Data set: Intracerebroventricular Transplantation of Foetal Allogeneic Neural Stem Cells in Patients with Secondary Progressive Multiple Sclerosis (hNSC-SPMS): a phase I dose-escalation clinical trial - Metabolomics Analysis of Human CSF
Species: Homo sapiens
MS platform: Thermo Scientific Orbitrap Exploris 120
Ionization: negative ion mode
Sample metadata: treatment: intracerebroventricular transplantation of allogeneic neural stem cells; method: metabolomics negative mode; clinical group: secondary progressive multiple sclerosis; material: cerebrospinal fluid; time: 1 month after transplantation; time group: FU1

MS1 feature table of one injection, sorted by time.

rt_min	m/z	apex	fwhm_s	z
2.22	653.3579	8.6e4	3	-
2.22	271.2279	8.6e4	1	-
2.22	761.1500	7.9e4	2	-
2.22	447.2367	7.7e4	2	-
2.22	168.9894	7.3e4	2	-
2.22	431.0327	1.4e6	1	-
2.22	449.0433	1.3e6	2	-
2.22	517.0461	1.0e6	1	1
2.22	391.0195	9.7e5	1	-
2.22	241.1810	6.8e5	1	-
2.22	463.0590	5.9e5	1	1
2.22	283.1551	3.6e5	1	-
2.22	451.0402	3.3e5	1	-
2.22	544.0651	3.3e5	1	-
2.22	433.0294	3.2e5	1	-
2.22	279.1965	3.1e5	1	-
2.22	301.0059	2.7e5	4	-
2.22	385.2598	2.5e5	2	-
2.22	101.0244	2.3e5	7	-
2.22	318.9799	2.2e5	1	-
2.22	281.2485	2.2e5	4	-
2.22	377.0039	2.2e5	1	-
2.22	381.0294	1.9e5	2	-
2.22	472.2574	1.2e5	2	-
2.22	507.1212	1.1e5	3	-
2.22	413.1662	9.3e4	2	-
2.22	277.0514	7.3e4	2	-
2.23	311.2228	1.0e6	2	1
2.23	392.3094	7.5e5	7	-
2.23	449.2945	6.2e5	4	1
2.23	804.1061	3.3e5	6	-
2.23	405.3043	3.1e5	7	-
2.23	403.3248	2.5e5	4	-
2.23	611.4019	2.4e5	1	-
2.23	391.0910	1.9e5	2	-
2.23	284.9743	1.9e5	2	-
2.23	226.0072	1.6e5	2	-
2.23	335.1173	1.6e5	2	-
2.23	381.1953	1.5e5	2	-
2.23	391.2704	1.5e5	1	-
2.23	897.1531	1.4e5	4	-
2.23	411.2337	1.3e5	4	-
2.23	387.2936	1.1e5	4	-
2.23	269.2486	1.0e5	3	-
2.23	939.1615	9.9e4	3	-
2.23	261.9846	9.8e4	4	-
2.23	103.0037	9.1e4	3	-
2.23	470.2861	8.8e4	3	-
2.23	859.0915	8.3e4	2	-
2.23	240.0229	1.1e6	1	-
2.23	225.0076	1.0e6	2	-
2.23	306.1968	7.4e5	5	1
2.23	136.8917	7.3e5	6	-
2.23	241.0200	6.7e5	1	-
2.23	405.2857	6.5e5	2	1
2.23	225.1496	4.2e5	2	-
2.23	593.3731	2.9e5	6	1
2.23	821.1164	2.3e5	5	-
2.23	381.2410	2.0e5	1	-
2.23	160.9355	1.7e5	4	-
2.23	823.1148	1.5e5	2	-
2.23	129.0557	1.3e5	3	-
2.23	155.8742	1.1e5	3	-
2.23	118.0159	8.1e4	3	-
2.23	818.1585	7.5e4	2	-
2.23	259.1191	9.4e5	1	-
2.23	563.3806	8.1e5	1	-
2.23	339.1789	7.5e5	1	-
2.23	428.8737	5.1e5	1	-
2.23	435.0819	4.4e5	1	-
2.23	368.2655	3.0e5	2	-
2.23	125.8992	2.0e5	4	-
2.23	670.1758	1.8e5	5	-
2.23	507.0308	1.6e5	4	-
2.23	671.1732	1.5e5	2	-
2.23	174.8872	1.4e5	4	-
2.23	224.8035	1.2e5	6	-
2.23	137.8919	1.1e5	4	-
2.23	519.1037	9.4e4	2	-
2.23	367.2699	9.1e4	4	-
2.24	226.9869	1.2e6	1	-
2.24	389.0767	8.1e5	1	-
2.24	183.1391	5.4e5	2	-
2.24	896.1546	4.0e5	5	-
2.24	805.1042	2.2e5	4	-
2.24	614.3580	1.9e5	2	-
2.24	243.1966	6.7e5	1	-
2.24	451.0229	3.8e5	2	-
2.24	426.1887	2.9e5	2	-
2.24	389.0402	1.8e5	1	-
2.24	166.9937	1.6e5	6	-
2.24	579.0464	1.4e5	2	-
2.24	563.2481	1.3e5	4	-
2.25	379.2160	1.2e6	1	-
2.25	317.0551	1.1e6	1	-
2.25	525.2012	5.9e5	8	-
2.25	587.3394	5.3e5	3	-
2.25	575.0701	4.4e5	2	-
2.25	645.1304	3.8e5	1	-
2.25	125.9000	3.2e5	2	-
2.25	479.1178	2.8e5	2	-
2.25	147.9589	2.5e5	2	-
2.26	366.2211	7.9e5	1	-
2.26	80.9168	7.7e5	5	-
2.26	114.9340	7.5e5	2	-
2.26	312.1723	3.9e5	2	-
2.26	619.2830	3.6e5	1	-
2.26	201.9060	3.2e5	2	-
2.26	485.0200	1.1e6	2	-
2.26	302.9850	7.4e5	2	-
2.26	465.0745	4.0e5	2	-
2.26	275.0545	3.6e5	2	-
2.26	103.0400	3.3e5	2	-
2.26	932.1304	3.0e5	4	-
2.27	893.1554	1.2e6	1	-
2.27	343.1709	1.2e6	5	-
2.27	93.0186	1.2e6	2	-
2.27	325.1844	1.1e6	12	-
2.27	528.0702	9.6e5	2	1
2.27	511.3586	6.9e5	3	-
2.27	473.3851	6.4e5	2	-
2.27	929.1324	6.0e5	2	1
2.27	465.3075	4.6e5	5	-
2.27	352.2059	4.1e5	1	-
2.27	803.1055	4.0e5	9	-
2.27	536.3808	4.0e5	5	-
2.27	614.3582	3.8e5	2	-
2.27	441.2630	3.6e5	11	-
2.27	397.2544	2.1e5	3	-
2.27	163.0394	2.0e5	2	-
2.27	82.9541	3.2e5	11	-
2.28	743.1392	9.0e5	1	-
2.28	134.8648	8.1e5	40	-
2.28	507.0124	7.8e5	1	1
2.28	226.9869	7.3e5	1	-
2.28	379.0006	6.9e5	1	-
2.28	503.0684	5.0e5	2	-
2.28	587.2202	2.5e5	1	-
2.28	393.0703	1.3e6	1	-
2.28	304.9643	1.3e6	1	-
2.28	471.0797	1.3e6	1	-
2.28	453.0902	1.2e6	1	-
2.28	581.1040	6.6e5	1	-
2.28	479.1080	4.5e5	1	-
2.28	525.0416	3.8e5	1	-
2.28	493.1239	3.7e5	1	-
2.28	216.8538	2.9e5	11	-
2.28	101.0244	2.7e5	8	-
2.28	527.0207	2.2e5	1	-
2.28	561.0178	1.6e5	1	-
2.28	272.2312	1.3e5	3	-
2.29	523.0622	9.2e5	1	1
2.29	595.1018	8.8e5	1	1
2.29	505.0515	6.1e5	1	-
2.29	123.9021	4.9e5	29	-
2.29	74.9908	3.0e5	1	-
2.29	275.0364	2.9e5	6	-
2.29	256.2363	2.7e5	5	-
2.29	454.2741	2.4e5	7	-
2.29	311.0629	2.3e5	2	-
2.29	418.3441	1.9e5	7	-
2.29	84.9512	1.3e5	3	-
2.29	277.0333	1.3e5	6	-
2.29	103.0037	1.3e5	6	-
2.29	215.0329	1.2e5	4	-
2.29	357.0138	1.2e6	1	1
2.29	526.0908	7.9e5	1	-
2.29	282.9950	7.0e5	1	-
2.29	242.0385	6.0e5	1	-
2.29	619.2831	5.9e5	1	1
2.29	248.0800	4.0e5	7	2
2.29	393.1046	2.8e5	2	-
2.29	379.2159	2.1e5	1	-
2.29	255.1966	1.8e5	1	-
2.29	817.1579	1.3e5	4	-
2.30	387.0972	1.4e6	1	-
2.30	463.0954	1.2e6	1	-
2.30	301.0058	7.5e5	2	-
2.30	356.0842	7.1e5	1	-
2.30	376.0741	5.8e5	1	-
2.30	225.0075	5.4e5	1	-
2.30	167.0201	4.1e5	2	-
2.30	367.1254	3.1e5	1	-
2.30	116.9725	2.8e5	8	-
2.30	283.0494	2.8e5	2	-
2.30	112.9551	2.3e5	6	-
2.30	439.1831	2.2e5	1	-
2.30	157.1234	1.6e5	4	-
2.30	403.3247	1.6e5	4	-
2.30	474.3881	1.4e5	3	-
2.30	277.1843	1.4e5	7	-
2.30	485.0200	1.2e6	2	-
2.30	339.1998	5.8e5	11	-
2.30	136.8632	5.5e5	5	-
2.30	180.0336	2.6e5	2	-
2.30	368.2169	2.5e5	2	-
2.30	391.0194	1.7e5	3	-
2.30	147.9588	1.7e5	2	-
2.30	135.8948	1.5e5	2	-
2.30	685.1706	9.8e4	2	-
